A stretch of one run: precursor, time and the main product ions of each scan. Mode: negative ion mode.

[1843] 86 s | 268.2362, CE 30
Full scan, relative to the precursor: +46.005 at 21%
[
268.237 [999]
225.154 [442]
124.390 [375]
137.867 [367]
91.748 [327]
54.283 [318]
107.527 [316]
61.399 [312]
109.813 [307]
]

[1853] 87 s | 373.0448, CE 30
[
59.014 [999]
357.013 [882]
87.008 [214]
225.009 [179]
]

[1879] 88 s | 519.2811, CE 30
[
59.014 [999]
427.055 [869]
501.069 [794]
238.747 [719]
128.051 [650]
327.273 [628]
]

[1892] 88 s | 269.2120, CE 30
[
269.212 [999]
175.879 [85]
]

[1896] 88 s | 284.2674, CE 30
[
284.268 [999]
65.723 [104]
110.654 [102]
138.722 [99]
64.356 [97]
72.136 [96]
69.151 [92]
]

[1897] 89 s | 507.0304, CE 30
[
284.974 [999]
61.988 [103]
123.070 [63]
281.248 [62]
]

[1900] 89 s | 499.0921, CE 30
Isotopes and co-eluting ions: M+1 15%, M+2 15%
[
112.985 [999]
59.014 [214]
61.988 [209]
68.996 [142]
348.225 [139]
53.943 [111]
313.081 [107]
]

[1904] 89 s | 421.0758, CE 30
[
59.014 [999]
367.091 [968]
80.966 [821]
61.989 [758]
121.030 [758]
187.834 [712]
213.198 [562]
51.924 [535]
57.035 [528]
54.991 [484]
]

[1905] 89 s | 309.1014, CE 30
[
150.989 [999]
291.092 [636]
219.053 [433]
259.263 [398]
75.066 [354]
169.930 [342]
]

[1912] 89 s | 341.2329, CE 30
[
59.014 [999]
341.229 [899]
333.924 [717]
313.219 [672]
57.034 [584]
94.049 [523]
194.102 [514]
]

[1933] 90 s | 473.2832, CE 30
[
59.014 [999]
473.283 [504]
87.009 [44]
]

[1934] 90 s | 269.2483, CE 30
[
269.249 [999]
72.993 [160]
]

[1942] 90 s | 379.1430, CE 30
[
361.132 [999]
59.014 [110]
165.871 [75]
232.957 [75]
]

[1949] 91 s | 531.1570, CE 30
[
59.014 [999]
87.009 [513]
268.188 [468]
145.051 [449]
115.866 [376]
]

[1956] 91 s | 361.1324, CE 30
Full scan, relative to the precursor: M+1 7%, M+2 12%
[
361.133 [999]
59.014 [237]
301.025 [62]
69.101 [31]
101.891 [29]
]

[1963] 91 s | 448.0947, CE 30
[
61.988 [999]
59.014 [280]
225.008 [240]
73.710 [218]
90.251 [210]
176.773 [199]
50.172 [192]
]

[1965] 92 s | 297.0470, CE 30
[
297.049 [999]
215.093 [963]
]

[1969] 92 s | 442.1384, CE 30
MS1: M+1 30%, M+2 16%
[
61.988 [999]
59.014 [332]
426.078 [318]
398.380 [124]
424.247 [114]
259.771 [114]
111.065 [108]
]

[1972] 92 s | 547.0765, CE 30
[
59.014 [999]
87.008 [498]
116.645 [414]
381.979 [406]
]

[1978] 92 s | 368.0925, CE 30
[
368.090 [999]
352.057 [90]
87.110 [74]
]

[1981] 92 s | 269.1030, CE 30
[
79.958 [999]
]

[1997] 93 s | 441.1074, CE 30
[
425.076 [999]
59.014 [507]
441.112 [187]
363.132 [183]
80.917 [154]
357.013 [142]
61.988 [137]
199.224 [131]
225.008 [104]
166.935 [104]
]

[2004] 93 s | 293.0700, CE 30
[
59.014 [999]
233.104 [431]
191.071 [430]
237.077 [334]
70.047 [239]
83.916 [187]
73.009 [173]
]

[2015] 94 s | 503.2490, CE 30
[
59.014 [999]
61.988 [470]
163.915 [466]
450.064 [444]
]

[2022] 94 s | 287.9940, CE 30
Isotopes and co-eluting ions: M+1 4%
[
59.014 [999]
227.974 [159]
203.973 [102]
]

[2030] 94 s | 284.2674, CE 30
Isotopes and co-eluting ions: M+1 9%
[
284.268 [999]
59.014 [168]
87.793 [104]
65.859 [97]
]

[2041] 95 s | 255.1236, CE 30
[
87.008 [999]
255.125 [599]
]

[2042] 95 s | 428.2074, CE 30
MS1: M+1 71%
[
371.136 [999]
354.135 [472]
428.208 [351]
59.014 [255]
50.970 [203]
92.969 [197]
]

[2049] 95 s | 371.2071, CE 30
[
59.014 [999]
87.009 [694]
353.041 [485]
140.946 [383]
69.987 [310]
]

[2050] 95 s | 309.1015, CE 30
[
150.989 [999]
52.034 [266]
]

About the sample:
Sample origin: Caenorhabditis elegans
MS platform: Thermo Orbitrap ID-X Tribrid
Genotype: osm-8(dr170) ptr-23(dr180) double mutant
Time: day 1 adult
Material: whole worms (day 1 adults)
Method: negative mode lipidomics, C18
Medium: NGM plates with OP50, 51 mM NaCl
Sample: sample source: C.Elegans tissue
Data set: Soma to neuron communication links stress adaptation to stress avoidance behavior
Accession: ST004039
